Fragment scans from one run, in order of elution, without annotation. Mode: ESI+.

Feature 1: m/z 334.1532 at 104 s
79.021 (17), 90.948 (10), 91.051 (15), 98.974 (9), 101.949 (16), 118.945 (6), 119.946 (12), 134.957 (100), 137.062 (35), 150.952 (19), 151.968 (11), 152.967 (61), 166.974 (6), 168.961 (11), 178.905 (10), 178.949 (26), 179.963 (7), 194.925 (7), 195.916 (6), 196.920 (9), 196.960 (63), 197.975 (14), 204.918 (7), 220.954 (11), 226.053 (6), 235.036 (7), 253.031 (10), 256.960 (27)

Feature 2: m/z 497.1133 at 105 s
85.029 (25), 97.028 (23), 114.150 (19), 125.023 (31), 137.063 (46), 152.998 (22), 157.012 (30), 159.022 (16), 163.017 (29), 175.016 (18), 181.019 (45), 181.057 (18), 182.021 (17), 183.112 (16), 197.041 (54), 243.037 (21), 247.059 (35), 258.018 (20), 265.033 (17), 273.060 (20), 275.052 (28), 283.041 (66), 287.059 (19), 293.058 (26), 335.060 (81), 341.082 (100), 353.062 (41), 355.060 (16)

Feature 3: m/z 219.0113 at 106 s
78.995 (5), 80.986 (6), 97.005 (7), 117.016 (4), 117.061 (5), 123.894 (4), 125.971 (15), 129.069 (4), 133.913 (3), 140.996 (35), 143.984 (58), 145.979 (3), 152.967 (5), 156.963 (3), 157.014 (3), 158.929 (4), 158.959 (5), 159.007 (100), 160.011 (7), 168.951 (6), 200.999 (12), 219.014 (9)

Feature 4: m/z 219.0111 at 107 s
78.996 (3), 88.002 (8), 88.968 (3), 90.985 (6), 96.079 (4), 97.006 (4), 99.005 (16), 107.002 (3), 108.011 (4), 124.027 (3), 125.973 (7), 129.046 (4), 136.938 (3), 140.996 (25), 141.886 (5), 142.978 (4), 143.984 (66), 145.979 (13), 153.987 (6), 158.937 (6), 159.007 (100), 159.968 (4), 168.938 (3), 175.983 (5), 201.000 (9), 203.181 (3), 219.010 (15)

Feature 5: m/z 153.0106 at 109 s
72.937 (4), 74.930 (7), 78.995 (36), 88.012 (5), 88.988 (7), 90.947 (6), 90.979 (9), 95.038 (5), 97.008 (100), 101.015 (20), 106.975 (5), 106.991 (4), 108.994 (7), 110.016 (11), 114.000 (5), 115.983 (4), 117.918 (4), 118.986 (6), 123.007 (33), 129.994 (5), 132.018 (5), 139.002 (7), 140.982 (22), 141.018 (20), 141.906 (4), 141.987 (19), 142.992 (5), 145.972 (4)

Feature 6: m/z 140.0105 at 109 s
77.987 (9), 78.979 (9), 78.993 (14), 79.013 (5), 80.969 (9), 80.990 (11), 86.995 (9), 89.986 (11), 97.008 (64), 98.001 (11), 99.004 (100), 104.958 (11), 108.997 (6), 111.962 (5), 115.020 (9), 118.016 (7), 118.982 (8), 122.966 (11), 123.975 (5), 123.992 (7), 124.927 (4), 124.965 (30), 125.168 (6), 125.957 (7), 125.973 (10), 126.006 (11), 127.956 (4), 127.983 (3)

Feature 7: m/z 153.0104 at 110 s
78.996 (61), 88.990 (10), 90.947 (3), 96.063 (5), 97.007 (100), 101.013 (14), 102.931 (3), 104.960 (5), 104.995 (16), 105.990 (5), 108.989 (4), 109.010 (3), 110.020 (15), 114.010 (4), 118.018 (21), 120.934 (3), 122.971 (11), 123.009 (14), 123.980 (5), 132.015 (3), 139.001 (10), 140.979 (16), 141.016 (26), 141.991 (23), 150.962 (3)

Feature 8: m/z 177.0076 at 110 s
76.994 (3), 77.987 (4), 78.989 (6), 79.020 (4), 86.002 (40), 86.998 (23), 87.999 (9), 91.055 (6), 95.009 (100), 96.007 (48), 97.002 (9), 104.014 (61), 105.012 (12), 107.000 (6), 107.993 (5), 116.006 (23), 117.003 (19), 118.000 (14), 125.011 (11), 126.008 (13), 146.008 (4), 147.005 (13), 159.011 (5), 174.987 (4)

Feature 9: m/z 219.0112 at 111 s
96.998 (3), 98.015 (4), 140.998 (10), 143.933 (11), 143.983 (32), 145.981 (4), 152.964 (5), 158.954 (13), 159.007 (100), 162.006 (4), 183.084 (4), 208.057 (3), 219.011 (10)

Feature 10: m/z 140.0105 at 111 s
78.995 (23), 80.990 (12), 88.000 (5), 88.993 (16), 89.944 (14), 90.983 (16), 95.962 (15), 97.007 (97), 97.996 (10), 99.004 (100), 100.990 (6), 101.005 (5), 106.966 (7), 108.961 (8), 108.992 (14), 109.980 (14), 110.009 (6), 116.999 (5), 118.994 (7), 120.993 (6), 122.948 (7), 124.964 (18), 125.973 (12), 126.984 (4), 127.987 (3), 130.122 (8)

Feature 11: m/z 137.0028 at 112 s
70.956 (4), 77.985 (22), 78.012 (3), 78.990 (5), 86.003 (28), 86.967 (4), 86.991 (68), 95.009 (96), 95.999 (100), 96.996 (7), 99.010 (6), 103.929 (5), 104.015 (44), 104.139 (6), 108.011 (4), 109.026 (4), 116.007 (8), 116.995 (5), 118.934 (4), 120.948 (4), 125.011 (3), 129.012 (3)

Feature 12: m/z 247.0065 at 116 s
90.904 (12), 108.914 (11), 117.917 (4), 125.003 (23), 125.970 (9), 126.925 (12), 139.001 (4), 140.997 (21), 143.013 (36), 143.983 (31), 151.051 (4), 153.895 (33), 157.009 (3), 159.008 (100), 160.011 (5), 166.997 (3), 168.918 (22), 168.993 (24), 171.905 (41), 171.983 (5), 186.928 (59), 186.977 (4), 187.003 (70), 188.007 (4), 189.916 (18), 204.940 (10)

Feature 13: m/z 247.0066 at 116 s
90.902 (5), 108.917 (5), 125.003 (28), 125.974 (7), 126.929 (6), 130.031 (4), 140.998 (23), 143.012 (30), 143.984 (42), 153.895 (29), 153.981 (5), 159.007 (100), 160.016 (8), 168.917 (15), 168.993 (39), 171.905 (27), 186.928 (50), 187.002 (66), 187.924 (3), 189.919 (9)

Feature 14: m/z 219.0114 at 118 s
83.049 (5), 87.043 (4), 97.007 (6), 99.001 (13), 108.991 (6), 115.055 (4), 122.985 (3), 125.974 (15), 130.004 (3), 134.958 (5), 135.953 (3), 136.108 (3), 140.994 (13), 142.129 (4), 143.028 (4), 143.983 (54), 144.964 (6), 149.038 (3), 149.983 (3), 152.971 (8), 159.008 (100), 160.054 (4), 161.009 (7), 176.973 (4), 219.008 (4)

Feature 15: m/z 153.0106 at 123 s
78.995 (60), 79.020 (21), 79.054 (7), 87.905 (11), 88.992 (19), 90.978 (16), 97.007 (100), 101.014 (47), 104.994 (23), 107.982 (11), 108.961 (10), 109.015 (14), 110.019 (60), 117.916 (9), 118.017 (34), 120.981 (7), 121.033 (10), 123.006 (25), 124.019 (8), 124.984 (13), 125.005 (12), 125.960 (8), 127.000 (19), 132.012 (12), 136.939 (8), 140.980 (37), 141.018 (48), 141.986 (22)

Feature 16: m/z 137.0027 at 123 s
72.989 (5), 74.972 (4), 76.994 (5), 77.987 (23), 79.020 (6), 86.001 (23), 86.991 (67), 87.925 (4), 87.995 (11), 92.082 (5), 95.009 (100), 95.998 (74), 97.005 (12), 104.014 (33), 108.011 (7), 109.988 (3), 110.007 (4), 116.006 (28), 117.987 (4), 125.009 (10)

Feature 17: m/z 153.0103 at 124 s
78.995 (12), 79.019 (8), 90.951 (7), 90.978 (7), 92.947 (4), 97.006 (100), 101.015 (17), 104.978 (3), 104.996 (25), 107.943 (4), 108.993 (8), 110.019 (25), 114.915 (4), 118.017 (36), 122.966 (4), 123.010 (12), 123.976 (3), 129.045 (3), 135.077 (3), 137.081 (5), 138.963 (3), 139.000 (14), 140.981 (16), 141.016 (43), 141.987 (21)

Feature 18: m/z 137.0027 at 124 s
74.973 (3), 77.987 (29), 78.022 (7), 78.997 (5), 80.974 (4), 86.002 (32), 86.992 (97), 90.003 (7), 95.008 (100), 95.039 (6), 95.999 (95), 97.008 (8), 99.007 (5), 99.999 (4), 100.937 (4), 103.990 (4), 104.015 (91), 105.014 (12), 106.001 (6), 108.010 (14), 108.997 (7), 109.985 (10), 116.006 (26), 117.998 (4), 118.948 (5), 120.963 (11), 129.007 (11)

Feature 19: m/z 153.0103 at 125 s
78.995 (29), 79.018 (7), 88.993 (5), 90.981 (6), 97.008 (100), 100.992 (3), 101.014 (19), 104.997 (7), 108.990 (4), 110.018 (9), 118.016 (7), 120.939 (5), 122.971 (10), 123.009 (12), 140.980 (13), 141.015 (8), 143.965 (5)

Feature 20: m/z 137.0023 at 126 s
69.984 (3), 74.011 (11), 76.995 (5), 77.987 (44), 79.000 (3), 80.955 (3), 80.997 (4), 86.004 (33), 86.992 (47), 87.996 (8), 90.000 (4), 95.010 (75), 95.999 (100), 96.024 (5), 96.999 (4), 100.031 (4), 102.953 (5), 104.015 (44), 105.008 (10), 107.984 (3), 107.997 (3), 108.996 (3), 116.007 (20), 116.995 (8)

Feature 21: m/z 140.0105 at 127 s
78.995 (27), 79.020 (4), 80.991 (28), 87.998 (4), 88.992 (3), 96.970 (4), 97.008 (100), 99.004 (42), 107.964 (4), 108.994 (11), 110.006 (5), 117.006 (6), 120.987 (4), 122.970 (9), 123.004 (4), 124.964 (21), 125.003 (7), 131.994 (4)

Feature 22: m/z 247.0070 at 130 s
90.904 (13), 99.000 (4), 108.917 (7), 109.981 (6), 117.010 (3), 118.909 (3), 125.000 (21), 125.975 (8), 140.995 (16), 141.021 (4), 143.013 (47), 143.983 (35), 144.940 (4), 145.983 (4), 153.893 (27), 159.008 (97), 168.813 (4), 168.919 (24), 168.992 (42), 171.905 (33), 171.977 (5), 186.929 (47), 187.003 (100), 189.915 (14), 191.911 (8), 203.018 (4)

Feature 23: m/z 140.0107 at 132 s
78.996 (14), 80.004 (5), 80.990 (25), 88.991 (18), 93.978 (8), 95.009 (6), 96.970 (5), 97.007 (51), 99.005 (100), 99.031 (7), 109.974 (5), 110.010 (22), 111.960 (11), 115.017 (6), 117.011 (7), 118.979 (10), 119.015 (20), 119.999 (4), 122.950 (5), 122.989 (7), 123.983 (7), 124.964 (32), 124.986 (9), 125.976 (17), 126.982 (4), 131.995 (7), 134.962 (4), 136.938 (5)

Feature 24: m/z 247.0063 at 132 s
90.903 (7), 99.005 (5), 109.976 (5), 125.002 (18), 125.972 (8), 140.996 (14), 143.013 (39), 143.983 (30), 153.895 (25), 159.008 (100), 160.012 (5), 168.918 (20), 168.992 (44), 171.906 (23), 186.929 (30), 187.002 (52), 189.915 (9)

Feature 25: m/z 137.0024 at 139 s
76.996 (6), 77.986 (24), 80.012 (4), 86.001 (22), 86.993 (77), 87.930 (10), 95.009 (100), 95.998 (59), 97.997 (4), 104.013 (45), 107.000 (7), 107.991 (6), 108.012 (6), 116.006 (17), 125.011 (11)

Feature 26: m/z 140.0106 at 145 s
76.963 (7), 78.995 (30), 79.020 (7), 88.994 (25), 90.988 (26), 97.008 (100), 99.003 (93), 101.991 (11), 103.020 (12), 103.991 (9), 107.967 (6), 109.978 (5), 110.011 (44), 110.994 (18), 111.999 (6), 115.017 (16), 117.014 (26), 118.993 (15), 120.983 (11), 122.970 (15), 124.965 (28), 125.001 (17), 125.973 (6), 127.949 (7), 127.993 (13), 131.996 (10)

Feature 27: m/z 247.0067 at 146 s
90.902 (13), 97.008 (7), 108.914 (5), 125.002 (23), 140.975 (4), 140.997 (21), 143.012 (41), 143.984 (20), 153.895 (27), 153.968 (6), 155.890 (3), 159.009 (100), 160.009 (6), 168.919 (33), 168.992 (43), 171.904 (41), 186.928 (67), 187.004 (81), 188.930 (3), 189.913 (6)

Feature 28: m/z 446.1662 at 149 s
98.976 (18), 105.070 (9), 109.102 (9), 116.989 (9), 135.001 (10), 143.005 (9), 143.085 (8), 159.000 (12), 163.073 (8), 175.152 (8), 194.997 (11), 199.150 (7), 201.003 (12), 213.012 (8), 219.018 (42), 237.029 (74), 238.037 (9), 255.038 (22), 261.023 (9), 279.040 (100), 297.054 (8), 321.052 (23), 339.044 (49), 339.234 (12), 340.046 (8), 369.154 (10), 377.157 (8), 408.165 (56)

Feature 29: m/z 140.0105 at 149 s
78.997 (39), 80.991 (31), 97.007 (100), 99.002 (73), 101.006 (15), 110.008 (39), 111.001 (17), 120.996 (20), 121.954 (7), 122.987 (33), 124.963 (42)

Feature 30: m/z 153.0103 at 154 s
74.927 (12), 78.995 (48), 88.992 (8), 90.979 (19), 97.008 (90), 100.999 (13), 101.014 (8), 104.995 (18), 105.050 (10), 105.972 (12), 108.990 (12), 109.013 (14), 110.019 (33), 111.971 (8), 115.019 (9), 118.019 (8), 120.935 (9), 120.990 (8), 122.963 (8), 123.007 (100), 135.062 (9), 137.933 (21), 140.915 (9), 140.955 (11), 140.980 (41), 141.020 (14), 141.984 (8), 145.968 (13)

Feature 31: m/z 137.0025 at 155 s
71.001 (6), 77.986 (18), 78.992 (3), 86.002 (39), 86.993 (100), 87.972 (4), 87.997 (7), 92.957 (6), 95.009 (83), 95.999 (82), 97.000 (9), 97.993 (5), 100.935 (4), 102.949 (10), 104.015 (37), 108.012 (5), 115.018 (3), 116.008 (26), 117.018 (9), 117.975 (4), 120.003 (4), 125.011 (9), 134.926 (3)

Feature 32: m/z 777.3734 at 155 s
79.020 (60), 85.027 (28), 97.029 (17), 107.089 (8), 121.103 (8), 127.039 (7), 135.117 (15), 143.083 (5), 145.051 (33), 159.111 (6), 169.112 (6), 177.094 (12), 187.107 (8), 199.150 (10), 205.119 (8), 234.990 (6), 245.157 (16), 317.098 (6), 321.222 (15), 339.233 (100), 340.238 (12), 357.241 (60), 358.241 (5), 375.252 (44), 519.302 (6), 681.347 (6), 683.237 (6), 701.280 (5)

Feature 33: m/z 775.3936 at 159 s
79.020 (38), 81.032 (5), 85.027 (16), 85.063 (17), 95.049 (16), 97.029 (6), 109.029 (4), 113.060 (78), 121.100 (7), 127.037 (11), 135.112 (4), 145.050 (19), 145.088 (33), 149.132 (6), 153.057 (5), 163.063 (9), 215.181 (7), 229.120 (4), 229.197 (5), 273.149 (4), 275.113 (7), 309.218 (4), 337.217 (22), 355.226 (100), 356.231 (17), 357.240 (4), 373.239 (41), 374.242 (5)

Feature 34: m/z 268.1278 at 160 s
79.020 (10), 94.064 (13), 103.054 (18), 105.045 (15), 105.072 (15), 120.005 (9), 120.080 (40), 120.939 (8), 122.096 (53), 130.065 (100), 132.066 (30), 134.979 (12), 135.117 (8), 144.949 (11), 146.953 (10), 147.091 (39), 149.026 (7), 151.025 (8), 151.056 (10), 152.990 (9), 156.084 (7), 159.008 (9), 159.030 (8), 159.082 (7), 166.887 (10), 205.925 (9), 206.097 (7), 251.153 (16)

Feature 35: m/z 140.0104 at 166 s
78.961 (20), 78.998 (17), 79.021 (9), 80.992 (19), 81.017 (7), 88.991 (15), 90.986 (31), 97.007 (85), 99.003 (100), 106.013 (14), 110.012 (14), 117.017 (5), 119.014 (13), 120.029 (27), 122.980 (9), 124.966 (33), 125.006 (19), 125.984 (26), 134.960 (8)

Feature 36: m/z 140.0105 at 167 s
78.998 (47), 80.023 (21), 80.992 (76), 86.977 (21), 88.000 (23), 88.990 (32), 92.993 (17), 96.993 (23), 97.006 (57), 97.023 (16), 99.003 (100), 111.957 (21), 117.015 (61), 118.992 (16), 119.012 (20), 122.987 (18), 124.029 (27), 124.930 (18), 124.968 (44), 125.972 (8), 126.991 (25), 134.975 (9)

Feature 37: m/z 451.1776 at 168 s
91.053 (4), 93.070 (9), 103.055 (15), 121.065 (100), 122.069 (9), 151.040 (28), 154.983 (3), 176.992 (4), 271.095 (5), 373.164 (4)

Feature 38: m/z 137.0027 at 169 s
71.008 (4), 76.996 (5), 77.986 (28), 86.003 (39), 86.993 (72), 87.924 (5), 87.991 (6), 94.896 (6), 95.008 (100), 95.998 (48), 97.000 (8), 101.998 (5), 104.014 (40), 107.006 (3), 116.006 (16), 125.012 (6)

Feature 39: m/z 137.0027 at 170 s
76.995 (8), 77.986 (24), 78.010 (5), 86.003 (27), 86.992 (57), 87.990 (5), 91.900 (4), 95.010 (100), 95.082 (4), 95.998 (60), 97.001 (5), 102.954 (7), 104.015 (62), 108.011 (3), 116.006 (24), 121.991 (3), 125.013 (6)

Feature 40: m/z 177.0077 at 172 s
76.998 (5), 77.990 (3), 86.002 (37), 86.992 (24), 87.999 (12), 91.054 (5), 95.009 (100), 96.006 (33), 97.004 (14), 104.014 (69), 105.012 (15), 106.008 (7), 106.999 (4), 107.992 (3), 108.997 (7), 116.006 (31), 117.004 (30), 118.000 (15), 125.011 (14), 126.009 (6), 147.007 (13)

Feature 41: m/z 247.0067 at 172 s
82.019 (3), 87.903 (4), 90.902 (11), 97.009 (5), 99.004 (5), 108.914 (10), 118.910 (3), 125.001 (15), 125.973 (5), 126.924 (5), 140.997 (22), 142.974 (3), 143.013 (46), 143.984 (33), 153.894 (38), 159.007 (100), 159.993 (5), 160.010 (5), 168.918 (35), 168.991 (17), 171.905 (41), 173.906 (4), 186.929 (61), 187.002 (71), 189.915 (19), 204.941 (7)

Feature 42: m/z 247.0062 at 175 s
90.903 (13), 99.002 (4), 108.915 (10), 118.908 (3), 125.000 (21), 125.974 (8), 126.922 (5), 140.997 (21), 142.982 (4), 143.012 (35), 143.984 (33), 144.014 (4), 153.895 (13), 153.968 (5), 159.008 (100), 160.015 (3), 168.920 (21), 168.992 (24), 171.904 (40), 172.905 (5), 173.903 (4), 186.929 (50), 187.002 (46), 189.915 (12), 204.936 (3)

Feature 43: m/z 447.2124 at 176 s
118.069 (5), 213.075 (5), 217.077 (12), 223.104 (5), 229.076 (21), 231.091 (9), 236.110 (5), 241.111 (6), 243.126 (5), 247.087 (39), 248.089 (6), 257.076 (5), 259.124 (10), 268.909 (4), 269.111 (18), 273.105 (5), 278.085 (5), 287.113 (28), 288.122 (6), 333.170 (6), 341.199 (4), 351.185 (34), 352.187 (5), 369.196 (55), 370.200 (10), 387.207 (100), 388.211 (17), 391.218 (4)

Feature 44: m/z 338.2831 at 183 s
70.064 (2), 74.058 (2), 79.020 (2), 82.063 (1), 97.073 (1), 111.088 (3), 116.071 (6), 119.959 (1), 125.106 (7), 129.068 (1), 140.072 (1), 142.088 (11), 147.045 (1), 154.136 (3), 157.099 (2), 166.134 (12), 167.135 (2), 180.119 (1), 181.961 (1), 183.116 (1), 198.129 (1), 208.150 (1), 213.035 (1), 226.155 (35), 227.159 (6), 257.152 (2), 321.090 (2), 338.281 (100)

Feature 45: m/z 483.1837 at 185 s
121.067 (29), 181.060 (18), 197.059 (24), 211.073 (15), 225.053 (23), 226.060 (19), 239.071 (41), 241.089 (35), 243.101 (32), 283.072 (16), 299.107 (15), 300.080 (20), 313.084 (23), 315.103 (17), 316.108 (23), 327.102 (20), 329.078 (22), 330.094 (18), 343.097 (42), 344.103 (26), 345.110 (100), 362.114 (17), 375.126 (49), 376.128 (20), 423.250 (31), 451.154 (26), 468.155 (18), 483.181 (75)

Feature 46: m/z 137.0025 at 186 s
74.011 (3), 77.986 (36), 86.003 (24), 86.991 (100), 87.074 (5), 87.935 (3), 95.008 (93), 95.968 (3), 95.999 (79), 99.002 (9), 102.951 (5), 104.014 (21), 106.009 (3), 107.001 (3), 107.994 (4), 116.006 (27), 117.001 (5), 118.003 (3), 118.994 (3), 120.964 (4), 125.012 (20)

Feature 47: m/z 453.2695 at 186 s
79.021 (73), 79.055 (12), 81.071 (17), 133.100 (29), 135.118 (23), 145.100 (16), 147.117 (13), 201.155 (20), 207.085 (13), 211.150 (12), 215.149 (15), 227.183 (22), 231.143 (24), 243.136 (14), 254.172 (18), 257.151 (18), 291.224 (14), 293.225 (21), 297.027 (17), 317.125 (14), 321.222 (20), 339.233 (100), 340.239 (17), 357.101 (12), 357.235 (29), 375.256 (35), 376.256 (15), 395.229 (18)

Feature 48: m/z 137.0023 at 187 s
74.004 (5), 76.997 (11), 77.988 (28), 78.999 (3), 86.002 (31), 86.992 (90), 87.996 (5), 94.987 (4), 95.010 (100), 95.998 (73), 97.001 (16), 102.953 (4), 104.015 (56), 105.013 (7), 108.012 (6), 116.007 (12), 118.945 (3), 118.995 (3), 125.013 (3)

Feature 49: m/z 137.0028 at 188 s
71.004 (3), 76.999 (8), 77.987 (44), 79.019 (6), 86.003 (28), 86.992 (92), 87.996 (6), 95.009 (99), 95.998 (100), 97.001 (8), 99.005 (8), 104.014 (73), 116.007 (11), 125.009 (4)

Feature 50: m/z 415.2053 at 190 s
185.082 (2), 207.066 (2), 215.986 (2), 263.133 (3), 291.124 (6), 297.175 (2), 309.137 (10), 312.122 (3), 313.135 (7), 326.146 (6), 327.150 (12), 328.164 (4), 337.128 (4), 338.135 (4), 341.166 (6), 342.165 (2), 355.146 (3), 356.145 (3), 357.101 (4), 358.135 (5), 359.135 (2), 371.142 (3), 373.174 (2), 385.872 (2), 386.155 (13), 387.162 (19), 388.200 (2), 415.201 (100)

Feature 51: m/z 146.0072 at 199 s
69.987 (36), 70.957 (21), 71.941 (21), 74.974 (20), 86.001 (48), 87.993 (25), 89.941 (16), 90.946 (13), 92.947 (22), 95.006 (64), 96.007 (62), 97.003 (24), 102.952 (55), 104.016 (100), 105.916 (16), 108.953 (27), 118.923 (30), 118.973 (54), 124.946 (38), 125.953 (26), 134.922 (14), 136.916 (17)

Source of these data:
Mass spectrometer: Maxis II HD Bruker q-TOF
Preparation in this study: Pooled natural product standards from 96-well plates; single LC method for both polarities; Maxis II HD Bruker q-TOF, positive ESI, data-dependent MS/MS.
Run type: standard
Data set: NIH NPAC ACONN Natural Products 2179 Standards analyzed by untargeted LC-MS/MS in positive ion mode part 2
